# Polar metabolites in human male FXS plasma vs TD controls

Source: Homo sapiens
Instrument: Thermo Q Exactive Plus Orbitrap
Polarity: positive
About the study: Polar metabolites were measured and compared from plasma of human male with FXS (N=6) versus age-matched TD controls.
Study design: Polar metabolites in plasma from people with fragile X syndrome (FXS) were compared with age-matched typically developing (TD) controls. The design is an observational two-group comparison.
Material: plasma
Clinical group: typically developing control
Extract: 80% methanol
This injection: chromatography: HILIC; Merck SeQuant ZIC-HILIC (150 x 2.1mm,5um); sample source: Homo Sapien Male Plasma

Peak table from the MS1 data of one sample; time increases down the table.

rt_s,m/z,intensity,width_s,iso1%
138,574.316,3.2e5,17,-
138,333.144,3.1e5,9,-
138,304.248,2.4e5,11,-
138,540.365,2.3e5,13,46
138,299.138,2.3e5,19,-
138,301.284,2.1e5,9,-
138,467.347,1.5e5,7,-
138,190.089,1.4e5,6,-
138,538.349,1.1e5,7,-
138,366.263,1.1e5,10,-
138,820.737,7.3e4,9,-
140,344.279,4.5e5,10,21
140,388.253,4.0e5,10,-
140,240.232,3.3e5,10,-
140,788.669,2.8e5,27,42
140,417.153,2.1e5,7,-
140,356.278,1.9e5,10,-
140,223.119,1.6e5,9,-
140,366.336,1.5e5,26,-
140,801.682,1.3e5,19,-
140,522.515,8.6e4,29,-
141,344.227,4.8e5,9,-
141,815.695,2.6e5,34,52
141,352.165,1.7e5,10,-
141,584.262,1.4e5,17,-
141,327.201,1.4e5,7,-
141,156.138,1.1e5,16,-
141,495.379,9.9e4,7,-
142,593.332,4.0e5,7,-
142,340.248,3.2e5,9,-
142,215.139,2.9e5,10,-
142,245.186,2.9e5,9,-
142,330.263,2.1e5,7,-
142,271.165,1.9e5,7,-
142,212.164,1.9e5,7,-
142,135.117,1.0e5,14,-
144,184.060,6.1e5,7,-
144,630.617,4.4e5,43,51
144,283.175,4.0e5,7,-
144,300.201,3.1e5,9,-
144,221.169,3.0e5,11,34
144,386.289,2.6e5,9,-
144,591.316,1.7e5,7,-
144,510.318,1.3e5,14,-
144,172.133,1.2e5,17,-
144,536.334,1.0e5,13,-
144,804.550,1.0e5,21,-
145,466.316,5.0e5,6,35
145,302.232,4.1e5,6,-
145,602.586,3.1e5,40,44
145,380.255,2.9e5,6,-
145,192.159,2.7e5,9,-
145,430.294,2.6e5,6,-
145,306.263,2.3e5,9,-
145,338.232,2.2e5,9,-
145,356.242,2.0e5,7,-
145,448.305,1.9e5,6,-
145,384.274,1.9e5,7,-
145,180.102,1.8e5,10,-
145,231.170,1.7e5,6,-
145,360.274,1.7e5,6,-
145,605.605,1.7e5,34,-
145,548.539,1.7e5,41,-
145,198.149,1.4e5,14,-
145,133.101,1.3e5,19,-
145,257.149,1.0e5,69,-
145,824.554,9.2e4,24,-
145,534.314,9.0e4,7,-
145,111.044,8.8e4,60,-
145,107.086,7.9e4,10,-
145,227.127,7.7e4,10,-
147,194.081,4.2e5,6,-
147,300.216,2.9e5,7,-
147,378.240,1.7e5,6,-
147,304.157,1.4e5,10,-
147,330.227,1.4e5,6,-
147,230.121,1.0e5,6,-
147,278.247,1.0e5,131,-
148,125.107,3.9e5,17,-
148,332.242,3.4e5,7,-
148,299.970,8.3e4,10,-
148,189.113,7.6e4,9,-
148,227.139,6.0e4,30,-
150,308.185,3.0e5,10,-
150,342.336,2.7e5,27,-
150,796.524,1.8e5,30,-
150,272.185,1.6e5,26,-
150,143.118,1.5e5,24,-
150,158.117,1.1e5,20,-
150,225.123,8.5e4,14,-
150,301.967,7.2e4,13,-
150,259.190,6.5e4,10,-
151,192.138,3.6e5,33,-
151,204.138,2.3e5,27,-
151,632.633,2.0e5,65,-
151,217.999,1.5e5,7,-
151,104.111,9.3e4,14,-
151,333.168,8.6e4,53,-
151,219.996,8.1e4,6,-
151,179.118,7.6e4,10,-
151,237.123,6.2e4,14,-
152,212.118,3.4e5,105,-
152,211.180,1.7e5,59,-
152,140.070,1.1e5,31,-
152,170.096,9.1e4,132,-
152,246.206,6.5e4,14,-
154,96.081,1.7e5,10,-
154,115.088,1.0e5,10,-
154,820.524,6.4e4,16,-
155,155.118,2.2e5,30,-
155,227.175,1.0e5,11,-
155,208.097,9.9e4,42,-
155,181.026,9.9e4,9,-
155,122.086,7.7e4,9,-
155,179.118,7.4e4,23,-
155,188.128,7.2e4,14,-
157,604.602,3.7e5,34,-
157,178.113,1.5e5,40,-
157,797.527,1.1e5,20,-
157,156.102,9.1e4,53,-
157,168.102,8.8e4,59,-
157,493.480,8.6e4,10,-
157,618.616,7.3e4,10,-
157,185.076,6.9e4,17,-
158,118.091,9.2e4,20,-
160,190.107,2.6e5,138,-
160,212.139,7.2e4,13,-
160,103.087,6.7e4,33,-
160,330.227,5.8e4,7,-
160,175.107,5.5e4,10,-
161,91.055,4.7e5,27,-
161,633.636,1.1e5,67,-
161,209.091,1.1e5,131,-
161,215.139,7.8e4,22,-
161,139.106,6.7e4,14,-
161,146.165,6.7e4,24,-
161,310.114,5.4e4,13,-
162,138.091,2.6e5,17,-
162,186.112,1.1e5,57,-
162,383.217,9.9e4,106,-
162,118.082,9.5e4,37,-
164,166.032,1.0e5,20,-
164,196.097,6.8e4,19,-
164,206.102,5.6e4,16,-
165,119.085,1.2e5,20,-
165,108.045,7.7e4,17,-
167,140.070,1.1e5,17,-
167,277.068,9.9e4,22,-
167,284.331,9.3e4,43,-
167,250.987,8.0e4,122,-
167,808.736,7.7e4,23,-
167,133.086,6.8e4,9,-
167,209.128,6.6e4,17,-
167,164.118,6.4e4,26,-
167,150.112,6.1e4,17,-
167,85.040,5.0e4,7,-
168,260.185,3.0e5,40,-
168,169.097,2.9e5,139,-
168,214.099,7.6e4,47,-
168,794.721,7.0e4,33,-
168,163.112,6.6e4,17,-
168,168.123,6.5e4,11,-
168,227.102,6.4e4,17,-
168,243.134,6.4e4,24,-
168,221.092,6.1e4,16,-
168,182.117,5.0e4,13,-
170,242.284,1.5e5,29,-
170,89.060,1.4e5,19,-
170,169.133,7.2e4,56,-
170,339.373,6.3e4,26,-
171,129.066,1.5e5,132,-
171,156.138,6.4e4,23,-
173,820.737,8.6e4,40,-
173,332.331,7.7e4,34,-
174,119.085,8.3e4,9,-
174,223.165,5.8e4,26,-
175,104.104,9.6e4,80,-
175,181.060,8.5e4,26,-
175,206.154,5.7e4,16,-
177,171.185,1.7e5,26,-
177,197.092,1.3e5,121,-
177,118.091,1.0e5,16,-
177,240.109,7.9e4,29,-
177,105.104,7.8e4,33,-
177,122.096,7.4e4,36,-
177,283.175,6.3e4,19,-
177,196.108,5.6e4,16,-
178,277.061,4.0e5,47,-
178,265.118,3.7e5,37,-
178,105.034,2.4e5,23,-
178,128.126,2.2e5,33,-
178,152.070,2.1e5,60,-
178,221.016,9.5e4,16,-
178,249.144,8.9e4,78,-
178,120.081,8.1e4,53,-
178,207.124,6.2e4,17,-
178,87.044,5.6e4,11,-
178,135.092,5.5e4,11,-
180,123.085,4.9e5,79,-
180,178.072,1.1e5,128,-
180,313.175,1.0e5,133,-
180,118.091,9.5e4,27,-
180,199.096,7.8e4,34,-
180,122.086,7.6e4,57,-
180,239.248,7.3e4,26,-
180,136.067,7.2e4,10,-
180,232.083,6.5e4,11,-
180,112.112,5.2e4,9,-
181,150.128,2.0e5,47,-
181,71.073,1.3e5,72,-
181,287.100,1.0e5,30,-
181,245.095,7.9e4,23,-
181,71.061,6.8e4,14,-
181,168.076,6.4e4,23,-
183,168.149,8.8e4,24,-
183,119.085,8.5e4,17,-
183,89.071,8.4e4,47,-
183,161.128,8.3e4,10,-
183,172.133,7.2e4,14,-
183,119.118,6.8e4,7,-
183,179.092,6.7e4,9,-
183,207.087,5.4e4,10,-
184,180.065,2.8e5,20,-
184,190.050,2.7e5,26,-
184,130.050,1.0e5,90,-
184,209.095,8.5e4,37,-
184,304.299,7.9e4,11,-
184,198.112,5.7e4,16,-
184,344.227,5.7e4,14,-
184,222.123,4.9e4,11,-
185,546.487,1.0e5,70,-
185,203.121,8.2e4,13,-
185,208.154,7.6e4,17,-
185,150.112,7.3e4,13,-
185,258.169,6.9e4,29,-
187,304.211,2.4e5,37,-
187,195.106,1.4e5,133,-
187,822.752,7.8e4,11,-
187,196.097,7.0e4,39,-
187,310.114,5.4e4,17,-
187,212.084,5.2e4,10,-
188,135.055,6.5e4,47,-
188,146.060,5.9e4,7,-
190,406.167,6.7e4,14,-
190,223.074,6.1e4,22,-
191,247.107,8.2e4,43,-
191,119.060,8.1e4,46,-
191,117.066,7.3e4,37,-
191,103.123,6.6e4,20,-
191,247.051,5.8e4,10,-
193,108.045,1.1e5,39,-
193,140.070,9.8e4,20,-
193,115.050,9.0e4,90,-
193,175.048,8.4e4,14,-
193,178.109,8.1e4,33,-
193,122.077,8.1e4,40,-
193,205.097,6.8e4,22,-
193,237.123,6.5e4,10,-
193,171.138,6.2e4,33,-
194,136.039,3.9e5,16,-
194,220.108,1.2e5,40,-
194,162.076,8.6e4,126,-
194,232.083,7.5e4,9,-
194,212.139,7.4e4,39,-
194,206.153,7.3e4,24,-
194,190.086,6.8e4,20,-
194,124.052,6.7e4,47,-
195,177.066,3.9e5,16,-
195,235.118,1.8e5,19,-
195,179.119,1.7e5,50,-
195,160.075,1.2e5,93,-
195,200.184,1.2e5,145,-
195,176.118,1.1e5,92,-
195,182.081,1.1e5,52,-
195,119.085,9.9e4,22,-
195,200.058,9.5e4,45,-
195,202.143,9.2e4,36,-
195,174.076,8.6e4,34,-
195,147.055,8.5e4,116,-
195,129.139,8.3e4,6,-
195,255.243,7.8e4,102,-
195,139.098,7.7e4,32,-
195,193.108,7.5e4,27,-
195,140.107,6.9e4,14,-
195,227.139,6.3e4,14,-
197,178.114,3.0e5,33,-
197,148.042,2.0e5,19,-
197,116.143,1.0e5,43,-
197,97.040,7.7e4,14,-
197,848.768,5.9e4,7,-
198,203.139,9.3e4,50,-
198,174.112,8.7e4,65,-
200,180.129,2.9e5,57,-
200,178.129,2.9e5,46,-
200,150.058,1.5e5,13,-
200,196.133,1.5e5,52,-
200,140.069,1.0e5,20,-
200,178.109,9.0e4,50,-
200,161.128,8.6e4,34,-
200,105.104,8.4e4,22,-
200,402.211,7.2e4,7,-
200,206.129,5.7e4,23,-
200,178.198,5.1e4,14,-
201,124.112,6.1e4,9,-
203,112.076,1.1e5,86,-
203,161.092,9.3e4,29,-
203,142.123,8.6e4,32,-
203,154.063,7.9e4,7,-
203,282.119,7.4e4,24,-
203,150.091,5.9e4,13,-
203,154.072,5.9e4,46,-
203,238.118,5.7e4,10,-
204,144.065,2.1e5,95,-
204,167.092,1.9e5,45,-
204,188.092,1.7e5,55,-
204,154.086,1.4e5,193,-
204,207.124,9.2e4,26,-
204,204.123,8.4e4,65,-
204,82.066,8.2e4,42,-
204,184.097,6.5e4,30,-
204,222.123,6.3e4,24,-
204,228.134,6.0e4,16,-
204,184.144,5.8e4,6,-
204,207.076,5.7e4,22,-
204,807.570,5.2e4,7,-
206,130.086,4.1e5,27,-
206,119.049,2.7e5,62,-
206,199.107,2.7e5,32,-
206,137.071,2.7e5,67,-
206,142.050,1.8e5,171,-
206,170.117,1.4e5,29,-
206,280.154,1.3e5,19,-
206,140.070,1.3e5,73,-
206,223.107,1.1e5,169,-
206,177.138,8.7e4,116,-
206,177.095,8.0e4,129,-
206,196.108,6.8e4,49,-
206,209.128,6.3e4,17,-
206,163.111,5.7e4,17,-
206,809.585,5.2e4,13,-
207,178.098,1.2e5,80,-
207,210.196,1.1e5,62,-
207,214.098,9.5e4,11,-
207,94.930,7.1e4,10,-
207,71.061,7.0e4,7,-
207,223.165,6.5e4,30,-
207,216.066,5.9e4,11,-
208,368.424,1.3e5,201,-
208,208.022,8.0e4,16,-
208,103.087,7.6e4,19,-
208,439.327,6.7e4,20,-
208,253.128,4.9e4,14,-
208,295.201,4.7e4,9,-
210,154.053,1.6e5,50,-
210,255.097,1.5e5,22,-
210,105.045,1.2e5,142,-
210,216.123,7.7e4,30,-
210,198.112,6.4e4,17,-
211,178.116,2.6e5,17,-
211,263.081,9.4e4,118,-
211,104.111,8.6e4,22,-
211,221.092,7.8e4,16,-
211,168.076,7.5e4,16,-
211,136.067,7.1e4,17,-
211,215.157,5.7e4,13,-
213,150.077,3.1e5,98,-
213,198.079,2.7e5,169,-
213,181.061,2.0e5,20,-
213,119.085,1.1e5,20,-
213,182.165,9.7e4,101,-
213,127.039,7.4e4,56,-
213,129.139,6.4e4,9,-
213,251.054,5.8e4,22,-
214,229.118,1.3e5,50,-
214,128.082,1.2e5,101,-
214,310.114,5.6e4,14,-
214,224.103,5.4e4,10,-
216,93.045,3.0e5,16,-
216,270.315,8.6e4,37,-
217,137.071,2.4e5,14,-
217,133.076,1.1e5,128,-
217,266.138,7.3e4,16,-
217,174.149,6.7e4,9,-
217,130.105,6.5e4,10,-
217,435.165,5.6e4,10,-
217,211.144,5.5e4,9,-
218,106.086,2.9e5,83,-
218,183.076,9.4e4,32,-
220,381.079,1.0e5,32,-
220,87.056,9.7e4,126,-
220,121.042,9.0e4,12,-
221,134.081,3.5e5,37,-
221,244.154,1.8e5,27,-
221,178.116,1.6e5,16,-
221,188.128,1.3e5,24,-
221,127.050,8.3e4,102,-
221,240.109,6.9e4,16,-
221,236.072,5.4e4,13,-
221,96.064,5.4e4,7,-
223,102.128,5.6e5,296,-
